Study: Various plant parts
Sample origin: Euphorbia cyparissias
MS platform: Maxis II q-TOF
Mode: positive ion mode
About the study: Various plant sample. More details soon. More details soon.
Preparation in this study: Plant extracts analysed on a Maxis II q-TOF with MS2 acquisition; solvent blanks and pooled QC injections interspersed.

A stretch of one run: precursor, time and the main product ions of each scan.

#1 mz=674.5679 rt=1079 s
658.5212:4 657.5240:14 640.5186:27 639.5114:97 458.3570:18 457.3529:100 440.3423:16 439.3440:64 422.3308:5 421.3307:14 317.2366:7 303.2215:5 291.2212:9 267.1866:6 261.2165:6 249.1764:9 217.1902:6 203.1714:10 199.1255:6 191.1722:44 189.1585:9 177.1569:7 175.1421:6 165.1202:4 163.1407:6 155.1027:6 153.1215:10 149.1284:21 137.1277:4 135.1129:13 127.1068:19 123.1122:7 121.0990:9 109.0979:8 107.0803:5 95.0824:7

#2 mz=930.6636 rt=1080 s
853.4636:4 573.3776:5 483.2930:16 465.2841:4 427.2362:5 409.2224:7 330.1658:6 329.1622:61 312.1561:13 311.1529:100 295.1588:6 294.1457:6 293.1431:63 283.1582:22 281.1421:4 275.1349:6 265.1490:27 251.1310:4 247.1390:4 241.1122:5 237.1567:5 237.1180:14 225.1177:6 223.1036:10 213.1203:8 209.1259:4 199.1021:5 197.1281:8 193.0799:19 171.0749:10 159.0746:5 155.1371:4 155.1018:5 153.0862:8 137.0918:4 105.0292:8

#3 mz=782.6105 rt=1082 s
747.5489:2 731.5591:6 713.5648:2 589.4654:3 564.4499:5 563.4453:6 548.4614:2 547.4460:7 495.3882:2 492.3182:2 491.3203:19 489.4122:2 480.3584:18 479.3569:100 476.3291:4 475.3250:26 454.3398:3 453.3442:14 423.3525:3 313.2616:5 277.2036:5 261.2112:2 239.2277:3 235.1985:7 217.1881:2 215.1229:2 205.1917:3 161.1230:3 139.1053:4 125.0925:4 121.0969:7 109.0958:2 107.0812:2 95.0830:6 93.0678:3 81.0674:3

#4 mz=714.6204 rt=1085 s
681.5986:28 680.5952:100 678.5805:3 663.5899:19 662.6899:4 662.5861:62 644.5729:5 575.4881:2 554.4534:5 541.4481:13 540.4440:91 523.4385:2 522.4358:9 469.3177:3 426.3747:4 384.3707:8 337.2608:4 314.2596:4 313.2632:7 296.2469:4 279.2339:2 278.2380:9 261.2095:10 260.2277:3 243.1992:4 174.1075:7 156.0956:15 149.1268:3 139.0707:5 138.0854:12 135.1146:2 131.0827:2 126.0882:3 109.0976:3 107.0801:3 95.0819:4

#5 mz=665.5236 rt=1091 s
632.5269:6 609.5575:7 608.6418:9 608.5403:100 590.5262:15 431.3340:25 425.3640:8 424.3517:33 423.3517:11 409.3644:6 407.3639:13 298.2650:11 294.1216:8 280.2560:19 277.2161:8 277.1946:10 276.1155:7 245.2189:7 244.1446:6 241.2063:12 239.1527:8 233.1819:6 227.1861:9 219.2024:8 215.1292:6 209.8325:6 205.1858:6 199.1670:8 197.0831:7 113.0620:7 111.1229:8 107.0816:16 107.0441:6 95.0831:22 87.0398:7 85.0961:6

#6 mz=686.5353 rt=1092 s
553.4059:5 535.3953:14 395.2464:6 383.3023:7 298.1784:6 297.1750:62 280.1671:12 279.1639:100 269.1819:8 261.1548:20 251.1701:21 249.1550:5 241.1148:5 239.1345:4 237.1530:4 237.1189:17 235.1376:6 227.1349:5 225.1223:3 223.1391:11 223.1048:7 221.1240:13 215.0981:5 211.1039:5 209.1241:22 207.1102:7 199.1033:6 195.1112:13 189.0845:6 187.1060:3 185.0892:3 173.0891:11 171.0756:6 169.0950:6 159.1090:3 157.0979:7

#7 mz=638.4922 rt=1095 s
454.3571:6 453.3587:33 442.3636:19 441.3567:100 435.3467:7 423.3447:8 408.3558:12 407.3532:80 325.2773:33 299.2614:7 273.1761:3 229.1867:14 217.1885:7 215.1704:5 205.1881:7 203.1727:14 201.1564:5 191.1717:12 189.1568:8 187.1425:4 181.0804:40 175.1442:5 173.1257:7 163.0717:12 161.1272:8 159.1111:4 149.1278:6 147.1134:7 137.1279:5 135.1135:12 123.1132:10 121.0970:6 119.0813:4 109.0973:10 107.0822:5 95.0821:8

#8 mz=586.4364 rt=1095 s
551.4668:2 531.3555:18 530.3571:100 475.3040:8 474.2937:39 418.2314:3 407.3484:3 313.2607:4 297.2493:4 291.1797:4 285.2011:3 273.1855:2 247.1965:3 241.1885:5 229.1832:7 227.1682:2 215.1705:3 201.1545:3 185.1225:2 181.0864:5 175.1377:3 171.1084:2 163.0699:8 159.1105:2 157.0923:3 149.1243:5 147.1136:2 135.1122:2 133.0959:2 123.1143:4 123.0756:7 121.0970:4 119.0793:3 109.1007:3 107.0818:3 81.0676:4

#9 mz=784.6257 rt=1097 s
767.5731:13 715.5574:17 591.4692:10 579.4772:27 564.4485:17 563.4459:69 547.4545:18 511.3495:20 499.3825:40 493.3314:26 482.3817:13 481.4290:10 481.3713:100 477.3477:25 426.3828:10 425.3829:97 365.2205:12 347.2109:13 325.2228:18 313.2583:9 307.1811:9 273.1760:21 251.1916:33 241.1331:18 229.1354:11 227.1191:18 163.1030:10 153.0861:9 135.0786:20 123.1108:11 119.0848:10 117.0652:8 109.0989:17 97.1001:10 95.0819:19 81.0685:19

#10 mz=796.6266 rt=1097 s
761.5549:3 745.5770:9 727.5622:4 590.4671:3 589.4634:13 573.4688:3 563.4491:9 548.4594:5 547.4532:16 523.3477:3 506.3382:6 505.3352:41 495.3799:3 494.3731:18 493.3707:100 490.3419:6 489.3398:35 468.3579:6 467.3568:35 313.2614:3 277.2037:15 261.2141:10 259.1958:3 255.1496:3 239.2285:4 235.1978:5 229.1324:4 173.1118:3 163.1052:4 161.1278:3 155.1011:5 149.1283:3 139.1063:3 135.1111:8 109.0974:10 95.0821:5

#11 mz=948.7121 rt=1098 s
863.6472:38 619.2381:20 589.4683:29 585.4252:20 489.3365:24 467.3573:65 465.3492:22 458.3428:46 441.3559:20 430.3525:25 313.2625:33 291.1836:35 289.1646:25 277.2060:100 273.1766:38 259.1990:47 255.1649:21 227.1194:29 179.1385:67 177.1208:31 173.0905:27 171.1045:31 165.1303:34 161.1276:20 159.1066:21 147.1123:23 145.1012:24 135.1119:33 121.0975:42 119.0852:23 117.0654:20 109.0973:33 107.0804:24 95.0815:22 95.0472:23 93.0652:22

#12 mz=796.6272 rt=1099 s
761.5604:4 746.5800:2 745.5696:9 727.5613:4 675.4926:3 589.4625:11 573.4685:4 563.4446:7 548.4560:2 547.4526:15 506.3375:5 505.3358:34 495.3897:3 494.3745:15 493.3712:100 490.3424:5 489.3401:32 468.3604:4 467.3566:28 419.2657:2 313.2617:3 277.2061:13 261.2117:8 251.1905:3 243.2034:2 239.2272:4 235.1988:3 229.1355:3 181.1173:2 155.1026:3 151.1064:2 139.1079:2 135.1120:5 109.0975:6 107.0816:2 95.0828:3

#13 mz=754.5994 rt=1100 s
547.4457:21 467.3557:92 463.3246:32 427.3379:55 407.3438:23 395.3493:29 394.3427:17 393.3370:95 367.2855:31 349.2778:34 297.2417:32 295.2220:17 283.2329:19 277.2075:32 257.2148:22 217.1873:27 215.1732:31 213.1525:25 203.1754:39 201.1552:31 189.1564:28 187.1419:16 177.1590:19 175.1421:69 161.1297:100 159.1103:29 149.1274:45 147.1114:61 145.0981:21 137.1281:27 135.1123:37 125.0947:24 123.1143:32 109.0976:67 95.0827:30 81.0666:21

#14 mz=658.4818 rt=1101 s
640.5568:4 623.5172:7 605.5255:4 550.4114:4 461.3419:7 457.3429:8 441.3619:6 423.3575:4 383.3145:4 313.2632:7 299.2582:4 259.1418:4 229.1844:4 219.2027:4 210.1206:8 193.1500:4 191.1704:11 189.1596:5 185.1266:4 181.0928:19 167.0632:5 166.0771:4 161.1314:8 160.0699:4 155.0616:5 149.1295:5 148.1138:5 137.0530:4 135.1113:4 133.1040:11 121.0982:7 120.0772:14 96.0840:4 95.0831:5 91.0512:100 91.0227:4

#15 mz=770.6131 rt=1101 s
483.3850:8 442.3597:27 441.3578:67 412.3531:8 411.3468:46 408.3530:8 407.3517:25 396.3532:15 395.3987:8 395.3513:100 393.3355:10 325.2766:14 295.2174:8 283.0704:8 265.0635:11 217.1861:7 203.1726:35 192.1741:12 191.1723:18 189.1541:16 187.1438:9 177.1552:9 175.1389:10 163.1403:7 161.1270:18 147.1106:8 145.0959:7 137.1289:9 135.1125:14 133.0961:13 123.1136:7 121.0977:10 119.0807:9 109.0979:15 107.0806:11 95.0818:11

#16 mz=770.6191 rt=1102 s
483.3944:17 467.3550:13 442.3621:26 441.3556:100 423.3543:11 411.3524:32 408.3552:18 407.3490:43 396.3517:17 395.3537:69 393.3372:9 381.1358:13 339.1325:16 325.2775:16 313.2557:10 283.0682:12 265.0667:17 245.2178:16 217.1908:11 205.1879:12 203.1734:36 191.1694:24 189.1548:16 175.1413:9 173.1244:8 163.1424:17 161.1260:9 159.1106:15 149.1281:19 147.1137:10 135.1117:16 123.1102:10 121.0972:10 119.0810:10 109.0972:22 95.0816:17

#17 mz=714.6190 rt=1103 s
681.5966:23 680.6651:4 680.5933:100 678.5847:3 663.5857:9 662.5834:31 644.5728:3 626.5649:3 563.4449:6 541.4469:3 540.4424:18 526.4279:4 522.4326:4 495.3855:4 426.3819:4 423.2574:9 412.2918:3 411.2972:23 407.3593:5 384.3720:6 369.3237:3 314.2591:5 296.2455:6 279.2199:10 278.2386:12 261.2101:9 251.1875:3 243.1996:3 174.1044:3 156.0972:3 149.1274:3 138.0854:3 137.1278:3 135.1093:4 109.0986:3 95.0836:4

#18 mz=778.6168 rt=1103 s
381.2622:56 365.2703:58 363.2594:44 257.2151:38 255.2008:39 231.2001:62 229.1871:78 215.1725:44 201.1548:66 199.1399:37 191.1723:63 189.1567:75 187.1394:100 175.1422:62 173.1258:93 163.1462:37 161.1283:37 159.1118:62 153.0869:36 149.1264:42 145.0959:46 137.1289:43 135.1119:71 135.0744:42 133.0963:43 131.0785:34 121.0965:66 119.0806:54 115.0370:46 111.0792:41 109.0974:82 109.0589:35 107.0798:42 95.0822:56 95.0472:66 91.0510:49

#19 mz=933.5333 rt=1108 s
916.4805:32 915.4861:100 655.2650:23 636.2370:74 605.2142:59 593.2452:20 592.2396:38 589.2125:22 587.4664:19 587.4374:22 549.1935:21 489.3377:18 407.3582:20 313.2556:30 277.1987:54 276.1880:24 275.1872:42 273.1672:35 257.1747:21 255.1511:21 217.1835:21 175.1241:19 174.1275:30 164.1137:22 161.1237:20 159.1086:20 149.0926:24 147.1079:20 121.0965:21 119.0862:26 109.1043:18 105.0633:26 96.0829:23 95.0832:30 93.0651:25 81.0720:18

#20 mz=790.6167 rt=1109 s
412.3492:18 411.3467:100 396.3556:12 395.3535:73 394.3384:4 393.3391:19 383.3536:4 318.2758:2 317.2707:17 299.2616:6 253.1845:2 201.1569:3 175.1423:2 173.1263:2 161.1279:3 159.1127:5 157.0954:6 145.0963:5 135.1137:4 133.0960:5 131.0806:3 119.0807:2 111.1137:2 109.0968:2 105.0672:2 95.0816:2 81.0676:4

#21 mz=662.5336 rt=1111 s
612.4892:3 611.4832:11 584.4872:5 583.4844:17 487.4294:6 485.3503:3 301.1668:4 259.1583:2 196.0612:2 195.0579:36 179.0626:4 178.0509:5 177.0477:100 175.0679:3 145.0230:8 137.0545:8 123.1106:2 109.0980:4 97.1004:3

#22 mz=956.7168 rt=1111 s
887.6450:23 871.6508:31 611.4440:59 607.4109:33 595.4506:69 591.4182:24 543.3494:25 531.3845:54 337.2601:52 275.1905:100 263.2271:30 259.1960:82 257.1809:39 175.1411:22 173.1255:22 171.1102:27 161.1267:40 159.1115:44 157.0952:22 149.1272:32 147.1115:52 145.0954:36 135.1116:30 133.0963:56 131.0812:35 123.1119:24 121.0964:55 119.0817:44 117.0654:26 109.0973:42 107.0815:37 105.0662:33 95.0819:56 93.0670:41 91.0512:35 81.0674:40

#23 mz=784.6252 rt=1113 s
699.5649:18 620.5059:18 619.5073:71 591.4594:15 575.4890:20 563.4415:22 547.4543:17 493.3378:46 481.3665:45 477.3373:52 467.3555:28 453.3411:77 441.3562:22 425.3807:100 423.3595:22 423.3512:24 313.2653:20 309.1935:14 273.1748:21 269.1649:36 257.1799:25 229.1839:16 215.1696:18 203.1720:18 173.1175:21 159.1122:25 157.0959:15 147.1131:23 143.1015:24 139.1078:15 133.0964:26 123.1145:23 109.0970:23 97.0621:22 95.0825:36 83.0824:15

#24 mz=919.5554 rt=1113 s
901.5208:14 780.4750:22 779.4742:24 778.4610:11 641.2422:16 636.2626:11 635.2634:45 622.2551:28 609.2466:11 609.2272:12 594.2537:18 593.2551:100 592.2344:12 591.2349:17 575.2443:13 339.1812:9 299.1834:12 298.1797:27 297.1735:43 287.1887:9 280.1637:18 277.2048:15 270.1870:13 269.1729:12 163.1037:9 147.1124:10 135.1120:12 133.0992:11 121.0971:17 119.0797:12 109.0953:10 107.0819:10 106.0326:12 105.0287:26 95.0816:11 81.0668:11

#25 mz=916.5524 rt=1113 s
778.4724:20 777.4665:61 553.4048:7 535.3974:4 521.2312:6 461.2147:5 419.2093:10 401.1953:11 399.2004:7 357.1928:22 339.1834:19 315.1839:36 311.1914:4 298.1763:13 297.1740:100 287.1899:9 279.1639:42 269.1797:25 255.1284:5 251.1701:12 241.1490:6 241.1133:7 239.2261:4 227.0967:4 223.1384:4 223.1024:4 201.1190:4 201.0838:5 189.0841:5 175.1422:4 173.0900:6 123.1126:6 123.0395:5 121.0963:5 109.0975:5 105.0298:62

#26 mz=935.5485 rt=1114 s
918.5341:5 917.5025:5 901.5408:5 901.4962:5 694.2674:13 693.2634:36 647.2579:8 625.2315:5 609.2344:4 608.2341:32 607.2359:100 606.2605:6 590.2223:5 589.2261:8 577.2377:4 575.2628:6 564.2544:9 563.2491:7 562.2489:5 561.2311:8 534.2026:5 509.3792:6 509.3660:4 483.3596:5 467.3364:5 463.3266:5 341.2594:6 189.1195:5 175.1317:5 159.1132:5 149.1245:6 149.0909:5 147.1107:5 145.0972:9 95.0835:6 79.0514:5

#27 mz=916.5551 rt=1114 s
899.4995:4 778.4678:30 777.4662:92 655.4315:5 643.2674:4 553.4040:10 521.2366:8 461.2167:8 419.2055:11 401.1965:15 399.2026:6 357.1921:23 339.1830:24 316.1870:4 315.1839:37 311.1894:4 298.1762:13 297.1741:100 287.1888:7 280.1673:3 279.1640:39 269.1805:26 255.1286:4 251.1699:13 241.1509:9 241.1136:8 239.2280:4 227.0990:4 223.1396:5 201.0841:5 175.1412:5 173.1275:4 173.0892:5 121.0968:3 109.0966:4 105.0298:50

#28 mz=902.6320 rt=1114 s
885.5651:4 653.4171:5 593.2608:4 565.4629:8 547.4502:7 541.2927:8 523.2851:7 509.3939:7 496.3892:7 495.3859:41 491.3570:8 481.3703:8 441.3516:6 439.2884:9 426.2163:5 425.2155:25 408.2110:6 407.2053:36 328.1482:6 327.1784:10 327.1472:32 313.2613:8 311.1498:8 310.1408:12 309.1372:100 293.1445:5 291.1268:44 281.1432:17 263.1336:11 197.0892:5 165.1234:4 153.0838:4 109.0963:4 99.0756:7 95.0830:7 71.0839:5

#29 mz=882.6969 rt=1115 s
813.6257:16 797.6332:33 579.4459:28 575.4062:22 573.3940:19 564.4495:41 563.4464:75 562.4303:20 561.4294:100 559.4160:36 557.3929:22 547.4559:22 546.4409:19 545.4352:62 543.4161:24 507.3450:37 505.3412:20 495.3841:36 493.3700:85 491.3537:40 481.3677:20 463.3543:21 311.2440:19 309.2318:17 251.1902:39 249.1736:28 237.2101:21 235.1964:20 165.1228:17 147.1080:23 135.1125:22 121.0953:17 109.0974:24 97.0630:25 95.0833:44 81.0666:23

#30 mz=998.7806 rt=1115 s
615.4716:29 599.4821:24 507.3494:52 503.3555:22 491.3581:100 489.3398:23 461.3424:18 395.2212:17 383.2315:23 337.2655:34 279.2268:36 264.2361:14 263.2258:72 261.2099:19 245.2184:25 229.1347:44 173.1106:22 155.1001:39 153.1195:20 151.1402:24 147.1120:14 137.0934:19 135.1123:25 127.1104:14 123.1114:21 121.0965:19 119.0810:19 111.0761:16 109.0979:79 107.0815:44 105.0644:24 97.0965:22 95.0825:54 93.0680:19 91.0509:16 81.0670:23

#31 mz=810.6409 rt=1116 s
759.5919:8 689.5061:3 564.4520:4 563.4424:14 548.4580:6 547.4534:29 523.3891:2 520.3500:4 519.3495:14 508.3903:17 507.3860:100 504.3554:6 503.3531:25 495.3853:4 441.3524:2 433.2766:2 335.2107:8 313.2606:2 269.1626:2 251.1885:2 235.1952:4 195.1317:3 149.1275:4 123.1117:2 81.0690:3

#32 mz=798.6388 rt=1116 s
564.4495:6 563.4464:26 548.4595:10 547.5455:4 547.4493:25 508.3539:5 507.3510:13 496.3916:13 495.3860:100 495.3406:6 492.3623:2 491.3516:24 490.3424:3 489.3387:3 467.3698:5 439.3777:2 439.3665:3 439.2868:5 309.2002:2 257.1679:2 251.1846:4 245.2171:3 239.2291:4 235.1976:2 229.1390:3 215.1790:3 183.1304:3 163.1105:2 147.1042:2 137.1282:4 123.0749:2 95.0836:5 83.0818:2

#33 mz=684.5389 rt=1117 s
667.4911:2 537.3536:12 426.2356:4 425.2372:39 369.1761:7 351.1660:7 314.1198:8 313.1168:96 296.1121:2 295.1062:49 257.0564:24 240.0497:7 239.0468:100 221.0358:12 195.0742:3 195.0577:4 193.0427:5 177.0464:9 149.0541:13 125.0205:2 113.1275:4

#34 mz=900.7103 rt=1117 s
563.4531:32 548.4496:17 547.4542:60 525.3976:16 511.3822:27 507.3417:23 495.3836:100 493.3659:18 491.3488:26 481.3751:42 465.3772:29 437.2770:18 357.1013:17 339.0944:28 313.2605:42 309.2336:31 257.1680:19 255.1450:15 251.1905:36 249.1807:14 239.2281:26 213.1423:13 165.1210:25 147.1115:17 137.1254:16 135.1131:20 133.0993:20 123.1147:15 121.0949:20 119.0805:15 109.0968:33 97.0611:14 95.0814:36 85.0612:20 83.0839:16 81.0659:35

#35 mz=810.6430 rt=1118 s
760.5851:2 759.5860:9 689.5109:4 563.4446:12 548.4550:6 547.4534:28 520.3538:3 519.3492:16 508.3906:21 507.3864:100 504.3577:5 503.3549:25 495.3841:3 433.2756:2 251.1917:2 239.2274:2 235.1967:4 195.1301:2 149.1273:4

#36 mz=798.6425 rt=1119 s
677.5103:2 564.4498:4 563.4478:21 548.4542:6 547.4528:32 508.3483:2 507.3477:18 496.3900:17 495.3867:100 492.3545:4 491.3558:22 313.2624:3 251.1902:4 239.2285:3 235.1973:2 183.1302:3 165.1246:3 147.1107:4 109.0970:3 95.0843:5

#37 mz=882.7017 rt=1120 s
813.6308:14 798.6449:16 797.6378:48 727.5623:14 562.4334:10 561.4321:45 559.4137:43 546.4374:18 545.4360:78 543.4224:31 508.3506:10 507.3488:37 505.3723:16 494.3730:20 493.3716:100 491.3557:51 479.3554:11 463.3612:17 421.2779:14 409.2784:13 311.2462:24 309.2304:10 257.1659:11 251.1910:28 237.2110:17 235.1967:15 233.1799:10 149.1272:13 147.1120:12 137.1272:10 135.1122:18 123.1127:14 121.0973:14 109.0974:15 95.0825:24 81.0676:18

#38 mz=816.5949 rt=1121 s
665.4626:4 567.3829:10 549.3737:3 455.2578:3 428.2325:3 427.2314:22 409.2223:16 329.2136:3 329.1613:29 312.1555:12 311.1522:100 294.1457:8 293.1414:62 283.1595:13 275.1328:4 269.1428:3 269.1059:3 265.1472:13 251.0963:3 241.1125:3 237.1527:4 237.1209:8 225.1202:2 223.1009:4 213.1163:5 209.1246:3 199.1037:2 197.1235:3 193.0776:7 173.0900:3 171.0745:8 159.0751:3 153.0850:11 113.0539:4 99.0772:5 71.0846:4

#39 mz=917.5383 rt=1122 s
901.5194:7 900.5137:15 899.4897:8 871.4846:6 833.6260:7 778.4725:6 706.2601:5 661.2789:6 651.2493:13 649.2507:9 621.2380:23 620.2374:100 619.2336:12 607.2399:23 606.2548:7 590.2253:11 589.2204:36 575.2541:6 562.2430:20 547.2099:7 535.2012:5 534.2089:38 533.1932:14 529.1974:13 506.2289:6 474.1830:10 349.2282:5 345.2681:6 299.2391:5 275.1929:10 251.1653:5 185.1235:5 147.1078:5 133.0924:5 119.0811:5 83.0891:6

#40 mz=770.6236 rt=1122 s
442.3580:20 441.3563:100 411.3468:6 408.3533:11 407.3513:74 396.3599:7 395.3505:26 365.3083:7 326.2765:7 325.2769:44 299.2628:8 297.2461:6 277.2025:6 229.1864:12 217.1865:14 215.1734:9 203.1733:39 201.1555:8 191.1723:16 189.1556:14 187.1422:11 177.1566:15 175.1420:9 173.1268:7 163.1430:12 161.1257:11 159.1109:9 149.1270:10 147.1115:12 135.1124:14 133.0957:7 123.1109:7 121.0958:13 109.0970:14 107.0815:10 95.0821:10
